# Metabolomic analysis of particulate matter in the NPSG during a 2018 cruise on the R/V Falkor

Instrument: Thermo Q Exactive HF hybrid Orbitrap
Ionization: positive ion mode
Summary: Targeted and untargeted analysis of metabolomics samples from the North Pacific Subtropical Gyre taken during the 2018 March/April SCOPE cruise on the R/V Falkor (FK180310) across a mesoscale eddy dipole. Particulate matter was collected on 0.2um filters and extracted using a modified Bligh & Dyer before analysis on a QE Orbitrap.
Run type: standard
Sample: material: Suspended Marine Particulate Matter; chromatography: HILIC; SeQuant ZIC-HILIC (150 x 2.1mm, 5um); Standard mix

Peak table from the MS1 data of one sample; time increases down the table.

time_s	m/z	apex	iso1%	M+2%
305	244.191	5.5e4	-	-
305	122.105	5.1e4	-	-
305	183.113	5.1e4	-	-
306	192.123	1.4e5	-	-
306	172.883	6.4e4	-	-
306	140.079	5.4e4	-	-
306	221.154	4.6e4	-	-
307	186.113	2.1e5	-	-
307	173.117	5.5e4	-	-
307	335.189	5.2e4	-	-
307	135.067	4.9e4	-	-
307	226.107	4.3e4	-	-
308	273.968	9.6e4	-	-
308	103.055	9.4e4	-	-
308	167.143	6.5e4	-	-
308	154.123	4.9e4	-	-
308	198.149	5.8e4	-	-
308	283.115	5.1e4	-	-
308	214.144	5.1e4	-	-
308	148.087	4.8e4	-	-
309	134.118	7.4e4	-	-
309	138.099	5.8e4	-	-
309	271.116	5.4e4	-	-
309	348.238	5.1e4	-	-
309	424.254	4.9e4	-	-
312	157.170	5.8e4	-	-
312	262.105	5.5e4	-	-
312	64.016	4.8e4	-	-
313	60.045	5.9e4	-	-
313	192.102	5.4e4	-	-
316	119.035	1.4e5	-	-
316	188.092	1.4e5	-	-
316	199.181	9.2e4	-	-
316	155.081	6.5e4	-	-
316	142.086	6.3e4	-	-
316	126.041	5.7e4	-	-
316	187.144	5.3e4	-	-
317	139.050	1.2e5	-	-
317	199.102	1.0e5	-	-
317	174.136	8.8e4	-	-
317	128.131	6.2e4	-	-
317	237.112	4.4e4	-	-
318	126.077	6.0e4	-	-
318	96.045	5.7e4	-	-
318	71.050	5.2e4	-	-
319	200.054	8.5e4	-	-
319	196.133	6.9e4	-	-
319	102.128	5.6e4	-	-
319	240.109	5.6e4	-	-
319	424.254	5.6e4	-	-
319	214.144	5.1e4	-	-
319	158.081	5.1e4	-	-
319	267.122	5.0e4	-	-
319	126.103	4.8e4	-	-
319	444.867	4.6e4	-	-
320	295.066	3.2e5	-	-
320	127.075	2.5e5	-	-
320	144.066	7.4e4	-	-
320	141.054	6.8e4	-	-
320	243.159	5.9e4	-	-
320	315.301	5.7e4	-	-
320	241.068	5.1e4	-	-
320	450.139	4.9e4	-	-
320	299.185	4.9e4	-	-
320	103.087	4.6e4	-	-
321	285.133	4.9e4	-	-
321	184.097	4.3e4	-	-
322	110.035	1.3e5	-	-
322	234.072	1.1e5	-	-
322	175.002	4.5e4	-	-
322	205.122	4.2e4	-	-
323	232.118	3.0e5	-	-
324	94.040	6.3e4	-	-
325	136.961	6.4e4	-	-
326	143.107	6.5e4	-	-
326	73.065	6.2e4	-	-
326	272.149	5.4e4	-	-
326	161.133	5.0e4	-	-
327	378.248	6.6e4	-	-
328	228.098	3.2e5	-	-
328	212.140	2.1e5	-	-
328	224.128	7.9e4	-	-
328	325.114	6.6e4	-	-
328	317.159	6.2e4	-	-
328	346.186	5.3e4	-	-
328	137.132	5.3e4	-	-
328	404.264	4.9e4	-	-
328	418.243	7.3e4	-	-
328	278.211	6.7e4	-	-
328	136.076	5.7e4	-	-
328	271.190	5.6e4	-	-
328	147.080	5.4e4	-	-
329	168.150	8.9e4	-	-
329	329.158	6.4e4	-	-
329	192.102	6.0e4	-	-
329	136.087	5.1e4	-	-
329	148.087	4.9e4	-	-
329	138.099	4.8e4	-	-
330	340.197	7.7e4	-	-
330	313.143	6.9e4	-	-
330	376.197	6.3e4	-	-
330	338.181	6.0e4	-	-
330	392.287	5.7e4	-	-
330	348.238	5.7e4	-	-
330	198.149	5.1e4	-	-
330	96.045	4.8e4	-	-
331	229.143	1.7e5	-	-
331	382.244	1.2e5	-	-
331	204.993	6.9e4	-	-
332	445.018	9.1e4	-	-
332	424.254	6.6e4	-	-
332	448.254	5.4e4	-	-
333	92.096	1.1e5	-	-
333	279.159	7.2e4	-	-
333	185.154	5.6e4	-	-
333	100.040	5.4e4	-	-
333	295.190	5.4e4	-	-
333	151.098	5.2e4	-	-
334	340.072	7.2e4	-	-
334	105.045	5.6e4	-	-
335	429.156	2.5e5	-	-
335	357.098	8.3e4	-	-
335	404.228	6.0e4	-	-
335	340.348	5.9e4	-	-
336	194.118	2.3e5	-	-
336	85.077	6.3e4	-	-
336	244.118	5.3e4	-	-
337	127.075	2.4e5	-	-
337	91.089	1.8e5	-	-
337	443.020	1.7e5	-	-
337	216.123	5.7e4	-	-
337	398.125	5.7e4	-	-
337	103.087	5.7e4	-	-
338	454.264	5.4e4	-	-
338	138.099	5.4e4	-	-
338	271.190	5.2e4	-	-
339	88.051	9.8e4	-	-
339	281.138	5.8e4	-	-
339	196.097	5.7e4	-	-
341	337.205	6.9e4	-	-
341	348.238	5.7e4	-	-
341	136.076	5.7e4	-	-
342	313.044	6.0e4	-	-
342	331.175	5.9e4	-	-
342	219.174	5.6e4	-	-
342	283.116	5.4e4	-	-
342	154.123	4.7e4	-	-
343	185.154	5.9e4	-	-
343	201.018	5.3e4	-	-
343	317.159	5.1e4	-	-
343	151.098	5.1e4	-	-
344	149.082	5.4e4	-	-
344	281.175	4.8e4	-	-
345	143.070	9.0e4	-	-
345	192.102	7.1e4	-	-
345	184.108	6.1e4	-	-
345	125.045	5.9e4	-	-
345	394.207	5.9e4	-	-
345	199.181	5.6e4	-	-
345	167.143	5.5e4	-	-
345	434.275	5.2e4	-	-
346	263.111	7.6e4	-	-
346	289.164	6.5e4	-	-
346	173.117	5.6e4	-	-
346	198.112	5.6e4	-	-
346	159.117	5.5e4	-	-
346	318.155	7.9e4	-	-
346	315.301	7.5e4	-	-
347	299.185	6.6e4	-	-
347	234.077	5.5e4	-	-
348	343.211	6.3e4	-	-
348	341.158	4.8e4	-	-
349	408.259	1.0e5	-	-
349	329.158	7.3e4	-	-
349	245.051	7.2e4	-	-
349	332.170	6.9e4	-	-
349	354.212	6.7e4	-	-
349	157.170	6.1e4	-	-
349	183.113	4.8e4	-	-
350	339.141	8.3e4	-	-
350	357.190	8.2e4	-	-
350	253.180	7.6e4	-	-
350	275.149	7.1e4	-	-
350	147.080	5.9e4	-	-
350	126.967	5.8e4	-	-
351	438.106	2.1e5	-	-
351	105.045	6.5e4	-	-
351	142.086	6.4e4	-	-
351	141.054	5.7e4	-	-
351	106.065	5.4e4	-	-
351	292.212	5.3e4	-	-
352	422.111	1.7e5	-	-
352	126.704	1.0e5	-	-
352	340.155	6.0e4	-	-
353	127.443	9.8e4	-	-
353	151.148	9.7e4	-	-
353	60.045	7.4e4	-	-
353	149.082	7.0e4	-	-
353	115.123	7.0e4	-	-
353	127.179	5.8e4	-	-
353	140.079	4.8e4	-	-
354	231.123	9.7e4	-	-
354	214.144	6.5e4	-	-
354	360.201	6.2e4	-	-
354	193.142	6.1e4	-	-
354	84.056	5.6e4	-	-
355	126.997	2.4e5	-	-
355	111.988	1.3e5	-	-
355	87.056	6.5e4	-	-
355	271.116	5.8e4	-	-
355	85.077	1.9e5	-	-
355	112.112	1.0e5	-	-
355	480.001	8.8e4	-	-
355	229.107	8.5e4	-	-
355	143.070	7.3e4	-	-
355	175.112	6.5e4	-	-
355	161.132	6.4e4	-	-
355	114.058	5.9e4	-	-
355	163.098	5.7e4	-	-
355	136.076	5.7e4	-	-
356	503.118	2.5e5	-	-
356	112.087	8.3e4	-	-
356	387.199	8.0e4	-	-
356	227.285	6.7e4	-	-
356	316.212	6.6e4	-	-
357	223.039	1.3e5	-	-
357	350.181	9.6e4	-	-
357	224.091	9.5e4	-	-
357	225.148	7.9e4	-	-
357	158.081	7.7e4	-	-
357	107.049	6.9e4	-	-
357	164.107	6.2e4	-	-
357	281.138	5.6e4	-	-
358	139.030	8.7e4	-	-
358	311.185	8.6e4	-	-
358	438.270	7.9e4	-	-
358	111.745	7.8e4	-	-
358	360.238	7.7e4	-	-
358	153.127	7.4e4	-	-
358	390.212	7.2e4	-	-
358	290.269	6.8e4	-	-
358	243.207	5.9e4	-	-
359	94.040	2.7e5	-	-
359	488.096	1.1e5	-	-
359	240.142	8.5e4	-	-
359	129.073	7.7e4	-	-
359	442.869	7.3e4	-	-
359	331.175	7.2e4	-	-
359	207.102	7.2e4	-	-
359	191.107	6.3e4	-	-
359	216.073	5.8e4	-	-
359	449.385	5.6e4	-	-
359	162.076	5.4e4	-	-
360	116.052	1.7e5	-	-
360	396.223	6.6e4	-	-
361	206.027	2.8e5	-	-
361	184.064	2.6e5	-	-
361	85.048	1.5e5	-	-
361	271.190	6.4e4	-	-
361	132.066	4.8e4	-	-
362	362.031	1.7e5	-	-
362	96.081	8.9e4	-	-
362	119.069	6.5e4	-	-
362	378.248	6.4e4	-	-
362	359.206	6.2e4	-	-
363	346.186	6.4e4	-	-
363	149.132	6.3e4	-	-
363	338.217	1.3e5	-	-
363	139.087	9.3e4	-	-
363	177.091	8.5e4	-	-
363	101.108	8.4e4	-	-
363	187.144	8.1e4	-	-
363	242.139	7.8e4	-	-
363	289.014	7.7e4	-	-
363	147.080	7.5e4	-	-
363	196.097	7.4e4	-	-
363	360.238	7.1e4	-	-
363	198.149	5.4e4	-	-
364	86.097	2.5e5	-	-
364	310.186	7.8e4	-	-
364	178.123	6.9e4	-	-
365	106.087	3.0e5	-	-
365	422.238	8.2e4	-	-
365	135.067	7.9e4	-	-
365	285.133	7.6e4	-	-
365	249.022	7.4e4	-	-
365	374.217	7.3e4	-	-
365	278.211	7.2e4	-	-
365	327.180	6.3e4	-	-
366	248.088	1.4e5	-	-
366	167.093	7.1e4	-	-
366	332.170	6.9e4	-	-
366	343.174	6.6e4	-	-
366	128.082	6.4e4	-	-
366	256.263	6.1e4	-	-
366	329.196	5.6e4	-	-
366	143.107	5.4e4	-	-
367	247.167	1.0e5	-	-
367	140.045	8.8e4	-	-
367	295.190	5.7e4	-	-
368	210.112	8.1e4	-	-
368	203.092	7.8e4	-	-
368	228.131	7.4e4	-	-
368	392.287	7.2e4	-	-
368	237.112	6.4e4	-	-
369	244.118	7.2e4	-	-
370	75.100	6.8e4	-	-
371	149.082	6.6e4	-	-
371	264.018	6.1e4	-	-
371	316.212	6.0e4	-	-
372	189.123	1.8e5	-	-
372	160.133	1.2e5	-	-
372	166.098	1.1e5	-	-
372	315.301	7.3e4	-	-
372	271.117	5.0e4	-	-
373	290.048	1.6e5	-	-
373	264.180	7.9e4	-	-
373	234.077	7.4e4	-	-
373	178.388	6.5e4	-	-
373	354.212	6.4e4	-	-
373	163.098	5.6e4	-	-
373	224.128	5.5e4	-	-
374	85.029	2.4e5	-	-
374	259.118	7.7e4	-	-
374	253.180	7.3e4	-	-
374	337.205	7.3e4	-	-
374	222.149	6.8e4	-	-
374	274.201	5.9e4	-	-
374	206.103	5.8e4	-	-
374	259.154	5.5e4	-	-
374	136.994	5.0e4	-	-
375	184.046	2.9e5	-	-
375	182.012	2.0e5	-	-
375	119.992	1.6e5	-	-
375	406.243	1.1e5	-	-
375	275.149	7.2e4	-	-
375	115.123	6.3e4	-	-
375	289.164	6.1e4	-	-
375	103.059	1.7e5	-	-
375	225.072	1.4e5	-	-
375	100.937	1.1e5	-	-
375	93.041	8.5e4	-	-
375	246.134	8.2e4	-	-
375	272.149	7.6e4	-	-
375	141.054	6.5e4	-	-
375	466.264	6.2e4	-	-
375	218.103	5.8e4	-	-
375	147.080	5.8e4	-	-
375	196.133	5.8e4	-	-
375	404.228	5.7e4	-	-
375	244.118	5.6e4	-	-
376	163.981	1.1e5	-	-
376	309.041	6.4e4	-	-
376	225.123	6.3e4	-	-
378	156.138	7.9e4	-	-
379	167.036	9.9e4	-	-
379	434.238	5.8e4	-	-
379	103.087	5.5e4	-	-
379	244.191	5.4e4	-	-
380	143.070	8.3e4	-	-
380	327.180	6.8e4	-	-
380	192.102	5.6e4	-	-
380	137.071	5.5e4	-	-
380	116.119	5.3e4	-	-
381	91.030	1.4e5	-	-
381	297.169	6.0e4	-	-
382	247.041	1.3e5	-	-
382	299.149	9.4e4	-	-
382	113.096	6.3e4	-	-
382	193.142	5.9e4	-	-
383	105.074	6.9e4	-	-
383	157.170	6.3e4	-	-
384	117.756	1.8e5	-	-
384	118.418	1.7e5	-	-
384	265.052	8.4e4	-	-
384	294.155	8.1e4	-	-
384	348.238	7.5e4	-	-
384	167.154	7.1e4	-	-
384	424.254	6.3e4	-	-
384	316.175	6.6e4	-	-
384	147.080	6.1e4	-	-
384	158.081	5.9e4	-	-
385	204.123	3.4e5	-	-
385	332.170	9.5e4	-	-
385	408.259	8.6e4	-	-
385	272.149	7.4e4	-	-
385	390.212	6.9e4	-	-
385	422.275	6.4e4	-	-
386	180.102	2.0e5	-	-
386	352.197	1.6e5	-	-
386	225.207	1.1e5	-	-
386	418.243	8.5e4	-	-
386	176.139	8.2e4	-	-
386	304.212	8.0e4	-	-
386	264.018	7.3e4	-	-
386	278.211	7.2e4	-	-
386	136.076	6.9e4	-	-
386	580.040	6.6e4	-	-
386	448.254	6.2e4	-	-
386	71.050	4.9e4	-	-
